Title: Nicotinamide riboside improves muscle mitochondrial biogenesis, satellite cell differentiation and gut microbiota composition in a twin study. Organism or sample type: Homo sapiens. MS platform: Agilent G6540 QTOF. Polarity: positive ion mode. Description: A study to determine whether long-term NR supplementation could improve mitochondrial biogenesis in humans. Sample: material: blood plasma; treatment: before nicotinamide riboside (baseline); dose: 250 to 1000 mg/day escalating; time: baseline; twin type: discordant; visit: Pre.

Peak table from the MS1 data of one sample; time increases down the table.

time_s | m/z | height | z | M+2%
35 | 532.294 | 1.4e3 | - | -
35 | 1116.575 | 9.9e2 | - | -
35 | 1114.560 | 6.7e2 | - | -
35 | 1404.696 | 4.3e2 | - | -
36 | 582.247 | 2.1e3 | - | -
36 | 615.245 | 1.7e3 | - | -
36 | 581.237 | 1.6e3 | - | -
36 | 290.103 | 1.4e3 | - | -
36 | 934.467 | 1.1e3 | 1 | -
36 | 1013.502 | 8.2e2 | - | -
36 | 867.422 | 7.7e2 | - | -
36 | 203.062 | 6.4e2 | - | -
36 | 1128.551 | 5.1e2 | - | -
37 | 559.453 | 1.1e3 | - | -
37 | 182.190 | 1.0e3 | - | -
37 | 557.447 | 9.2e2 | - | -
37 | 213.194 | 5.8e2 | - | -
37 | 1078.534 | 5.5e2 | - | -
37 | 1020.511 | 5.4e2 | - | -
37 | 665.457 | 1.4e3 | - | -
37 | 110.060 | 1.2e3 | - | -
37 | 535.034 | 1.1e3 | - | -
37 | 998.493 | 9.3e2 | - | -
37 | 434.205 | 9.0e2 | - | -
37 | 315.136 | 8.8e2 | - | -
37 | 316.321 | 8.5e2 | - | -
37 | 358.093 | 8.4e2 | - | -
37 | 239.082 | 7.7e2 | - | -
37 | 538.536 | 7.5e2 | - | -
37 | 237.232 | 7.1e2 | - | -
37 | 243.207 | 6.4e2 | - | -
37 | 688.520 | 5.5e2 | - | -
38 | 999.502 | 1.1e3 | - | -
38 | 182.154 | 9.1e2 | - | -
38 | 243.134 | 8.1e2 | - | -
38 | 340.353 | 7.6e2 | - | -
38 | 1064.535 | 7.1e2 | - | -
38 | 195.185 | 6.3e2 | - | -
38 | 365.347 | 5.7e2 | - | -
38 | 587.276 | 1.3e3 | - | -
38 | 647.235 | 1.1e3 | 1 | -
38 | 282.280 | 1.0e3 | - | -
38 | 378.327 | 9.0e2 | - | -
38 | 154.086 | 8.3e2 | - | -
38 | 164.143 | 6.9e2 | - | -
38 | 266.163 | 6.8e2 | - | -
38 | 289.293 | 6.4e2 | - | -
38 | 125.090 | 6.3e2 | - | -
39 | 285.296 | 1.5e3 | - | -
39 | 169.098 | 1.3e3 | - | -
39 | 226.217 | 1.1e3 | - | -
39 | 243.287 | 1.1e3 | - | -
39 | 659.512 | 4.8e2 | - | -
39 | 223.218 | 4.7e2 | - | -
39 | 1130.562 | 4.6e2 | - | -
40 | 1402.691 | 4.1e2 | - | -
41 | 166.063 | 1.4e3 | - | -
42 | 690.544 | 1.8e3 | - | -
42 | 496.340 | 7.7e2 | - | -
43 | 422.327 | 1.6e3 | - | -
43 | 852.609 | 4.7e2 | - | -
43 | 316.213 | 1.4e3 | - | -
43 | 738.546 | 1.2e3 | - | -
43 | 824.642 | 1.1e3 | - | -
43 | 89.060 | 9.2e2 | - | -
43 | 850.595 | 9.0e2 | - | -
44 | 1371.867 | 2.3e3 | - | -
44 | 801.590 | 1.8e3 | - | -
44 | 584.261 | 1.4e3 | - | -
44 | 816.606 | 1.1e3 | - | -
44 | 1575.151 | 9.5e2 | - | -
45 | 172.133 | 2.2e3 | - | -
45 | 1525.114 | 1.9e3 | - | -
45 | 142.159 | 1.9e3 | - | -
45 | 196.170 | 9.5e2 | - | -
45 | 148.112 | 7.3e2 | - | -
45 | 157.134 | 5.0e2 | - | -
45 | 1522.094 | 2.2e3 | 1 | -
45 | 599.390 | 1.7e3 | - | -
45 | 139.123 | 1.6e3 | - | -
45 | 123.116 | 1.5e3 | - | -
45 | 702.538 | 1.4e3 | - | -
45 | 207.051 | 1.3e3 | - | -
45 | 425.359 | 1.1e3 | - | -
45 | 170.153 | 8.3e2 | - | -
45 | 154.159 | 5.4e2 | - | -
46 | 738.509 | 1.6e3 | - | -
46 | 300.290 | 1.4e3 | - | -
46 | 282.279 | 9.9e2 | - | -
46 | 300.200 | 9.0e2 | - | -
46 | 1498.087 | 8.0e2 | 1 | -
46 | 846.538 | 6.4e2 | - | -
46 | 365.347 | 6.0e2 | - | -
46 | 363.311 | 5.7e2 | - | -
46 | 171.151 | 5.2e2 | - | -
46 | 213.098 | 5.1e2 | - | -
46 | 422.336 | 4.7e2 | - | -
46 | 820.524 | 1.6e3 | 1 | -
46 | 527.435 | 1.4e3 | - | -
46 | 150.127 | 1.3e3 | - | -
